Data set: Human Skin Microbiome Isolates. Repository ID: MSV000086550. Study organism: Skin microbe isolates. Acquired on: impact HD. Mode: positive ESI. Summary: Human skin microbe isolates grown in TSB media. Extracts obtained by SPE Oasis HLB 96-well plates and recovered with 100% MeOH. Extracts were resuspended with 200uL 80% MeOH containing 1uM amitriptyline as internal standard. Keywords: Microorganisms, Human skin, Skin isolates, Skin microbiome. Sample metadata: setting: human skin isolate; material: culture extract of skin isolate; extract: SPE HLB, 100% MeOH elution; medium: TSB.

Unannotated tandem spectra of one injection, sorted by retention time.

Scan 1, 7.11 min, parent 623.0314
         m/z        Abund
    623.0320         0.80
    558.0149         0.29
    541.0046         0.09
    540.0041         1.00
    477.9858         0.39
    475.9886         0.20
    457.9786         0.07
    455.9830         0.18
    415.9663         0.11
    413.9702         0.15
    393.9625         0.21
    351.9504         0.08
    331.9426         0.12
    289.9293         0.07

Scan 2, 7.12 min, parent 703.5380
         m/z        Abund
    387.2654         0.37
    370.2562         0.26
    369.2545         1.00
    299.2448         0.22
    225.2036         0.22
    207.1913         0.19
    145.0229         0.50
    137.1045         0.16
    127.0101         0.22
    123.0872         0.14
    111.0851         0.16
    109.0701         0.15
    108.9967         0.17
     95.0519         0.15

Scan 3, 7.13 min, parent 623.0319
         m/z        Abund
    623.0321         0.84
    558.0159         0.30
    541.0057         0.09
    540.0035         1.00
    477.9844         0.38
    475.9900         0.24
    457.9780         0.06
    455.9824         0.21
    415.9661         0.15
    413.9702         0.15
    393.9625         0.23
    351.9503         0.10
    331.9436         0.11
    289.9288         0.06

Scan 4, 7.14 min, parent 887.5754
         m/z        Abund
    887.5752         1.00
    885.5571         0.01
    370.2549         0.01
    369.2555         0.01

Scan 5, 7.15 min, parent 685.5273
         m/z        Abund
    682.6216         0.18
    510.4595         0.21
    370.2582         0.43
    369.2543         1.00
    356.2086         0.24
    327.2423         0.20
    311.2808         0.32
    300.2464         0.34
    299.2454         0.99
    230.0977         0.25
    225.2014         0.20
    137.1049         0.20
    123.0880         0.19
    108.9962         0.41

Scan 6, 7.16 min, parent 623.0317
         m/z        Abund
    623.0320         0.77
    558.0150         0.32
    541.0063         0.09
    540.0040         1.00
    477.9854         0.41
    475.9888         0.27
    457.9784         0.06
    455.9825         0.22
    415.9654         0.16
    413.9713         0.15
    393.9633         0.24
    351.9503         0.09
    331.9416         0.13
    289.9302         0.06

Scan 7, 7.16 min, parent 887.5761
         m/z        Abund
    887.5752         1.00
    885.5607         0.01
    725.5157         0.01
    383.2173         0.01

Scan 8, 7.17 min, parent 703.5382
         m/z        Abund
    387.2651         0.34
    370.2565         0.28
    369.2546         1.00
    299.2462         0.25
    225.2029         0.29
    207.1912         0.23
    194.9819         0.25
    145.0223         0.46
    137.1049         0.19
    127.0097         0.30
    123.0873         0.18
    109.0698         0.19
    108.9965         0.16
     95.0519         0.17

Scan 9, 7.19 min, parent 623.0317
         m/z        Abund
    623.0315         0.86
    558.0157         0.34
    541.0079         0.09
    540.0038         1.00
    477.9853         0.39
    475.9887         0.23
    457.9794         0.06
    455.9823         0.19
    415.9668         0.14
    413.9698         0.14
    393.9635         0.23
    351.9499         0.07
    331.9431         0.12
    289.9291         0.09

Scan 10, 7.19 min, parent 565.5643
         m/z        Abund
    565.5640         0.07
    328.3296         0.05
    327.3254         0.19
    312.3059         0.05
    311.3023         0.23
    310.2982         0.92
    309.3139         0.13
    300.2968         0.04
    299.2932         0.18
    284.2769         0.06
    283.2680         0.22
    282.2658         1.00
    281.2831         0.10

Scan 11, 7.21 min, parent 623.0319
         m/z        Abund
    623.0316         0.80
    558.0150         0.32
    541.0074         0.08
    540.0041         1.00
    477.9853         0.39
    475.9900         0.22
    457.9785         0.05
    455.9818         0.18
    415.9666         0.14
    413.9700         0.14
    393.9636         0.24
    351.9503         0.08
    331.9434         0.14
    289.9294         0.08

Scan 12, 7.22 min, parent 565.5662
         m/z        Abund
    565.5644         0.05
    328.3304         0.05
    327.3262         0.17
    312.3104         0.06
    311.3013         0.20
    310.2990         0.87
    309.3148         0.14
    300.2964         0.05
    299.2930         0.17
    284.2765         0.04
    283.2688         0.23
    282.2647         1.00
    281.2805         0.16

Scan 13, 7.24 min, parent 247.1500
         m/z        Abund
    189.0940         0.02
    165.0893         0.09
    154.0488         0.06
    149.0657         0.04
    148.0601         0.24
    125.0609         0.04
    124.0574         1.00
    120.0502         0.07
    107.0291         0.14
     98.0260         0.03
     83.0247         0.04

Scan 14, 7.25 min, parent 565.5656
         m/z        Abund
    565.5638         0.04
    328.3282         0.06
    327.3248         0.17
    312.3136         0.05
    311.3008         0.23
    310.2986         0.90
    309.3137         0.14
    300.2983         0.02
    299.2928         0.21
    284.2812         0.06
    283.2683         0.30
    282.2657         1.00
    281.2805         0.19
    237.0915         0.02

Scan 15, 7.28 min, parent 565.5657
         m/z        Abund
    565.5643         0.03
    328.3305         0.04
    327.3265         0.21
    312.3105         0.04
    311.3016         0.22
    310.2986         1.00
    309.3146         0.13
    300.2959         0.05
    299.2919         0.15
    284.2743         0.03
    283.2696         0.22
    282.2653         0.78
    281.2812         0.16

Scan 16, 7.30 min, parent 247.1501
         m/z        Abund
    189.0903         0.04
    172.0856         0.02
    165.0883         0.07
    154.0480         0.05
    148.0609         0.25
    125.0617         0.04
    124.0573         1.00
    120.0505         0.10
    107.0284         0.09
     98.0277         0.02
     83.0234         0.02

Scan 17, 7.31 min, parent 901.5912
         m/z        Abund
    901.5905         1.00
    899.5770         0.07
    388.2717         0.01
    370.2579         0.01

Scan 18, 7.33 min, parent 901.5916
         m/z        Abund
    901.5914         1.00
    899.5767         0.06
    645.3418         0.01

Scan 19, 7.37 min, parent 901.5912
         m/z        Abund
    901.5912         1.00
    899.5796         0.04
    731.4904         0.01
    659.3568         0.01
    645.3497         0.01

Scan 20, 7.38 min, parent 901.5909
         m/z        Abund
    901.5921         1.00
    899.5713         0.03
    659.3586         0.01
    646.3534         0.01
    645.3494         0.01
    145.0228         0.01

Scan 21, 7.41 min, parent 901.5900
         m/z        Abund
    901.5912         1.00
    899.5758         0.05
    645.3470         0.01
    370.2509         0.01
    313.2600         0.01
    194.9821         0.01

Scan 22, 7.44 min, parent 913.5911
         m/z        Abund
    913.5911         1.00
    911.5847         0.01
    745.5023         0.01
    369.2665         0.01
    247.1505         0.01
    194.9814         0.01
    124.0565         0.01

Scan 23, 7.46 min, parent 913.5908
         m/z        Abund
    913.5915         1.00
    911.5732         0.02
    685.4326         0.01
    415.3002         0.01
    414.2924         0.01
    397.2826         0.02
    387.2660         0.02
    369.2514         0.01
    249.1342         0.01
    194.9774         0.01
    124.0572         0.01

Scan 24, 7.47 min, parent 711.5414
         m/z        Abund
    664.4587         0.25
    663.4503         0.32
    608.3945         0.34
    607.3903         0.60
    552.3280         0.37
    551.3253         1.00
    537.4867         0.22
    496.2630         0.24
    495.2632         0.99
    397.2864         0.23
    369.2558         0.26
    327.2783         0.21
    325.2603         0.26
    299.2456         0.43

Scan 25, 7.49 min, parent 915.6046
         m/z        Abund
    915.6066         1.00
    913.5901         0.25
    912.5695         0.01
    911.5663         0.01
    645.3520         0.01
    398.2927         0.01
    194.9819         0.01

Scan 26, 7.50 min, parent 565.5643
         m/z        Abund
    565.5661         0.04
    328.3287         0.07
    327.3232         0.23
    327.2781         0.06
    312.3072         0.05
    311.3021         0.27
    310.2981         1.00
    309.3149         0.17
    300.2989         0.05
    299.2929         0.15
    284.2797         0.05
    283.2682         0.27
    282.2651         0.98
    281.2815         0.12

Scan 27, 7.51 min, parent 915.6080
         m/z        Abund
    915.6062         1.00
    913.5934         0.15

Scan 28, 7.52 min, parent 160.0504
         m/z        Abund
    160.0499         0.29
    143.0447         0.22
    142.0390         0.08
    133.0538         0.04
    133.0214         0.03
    132.0512         0.22
    131.0405         0.07
    130.0361         1.00
    120.0253         0.04
    117.0280         0.10
    116.0221         0.03
    115.0235         0.22
    103.0230         0.03

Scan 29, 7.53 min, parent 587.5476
         m/z        Abund
    587.5471         1.00
    558.0236         0.05
    184.8699         0.01
    105.0357         0.01

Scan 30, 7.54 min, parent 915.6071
         m/z        Abund
    915.6055         1.00
    913.5905         0.47
    645.3427         0.02
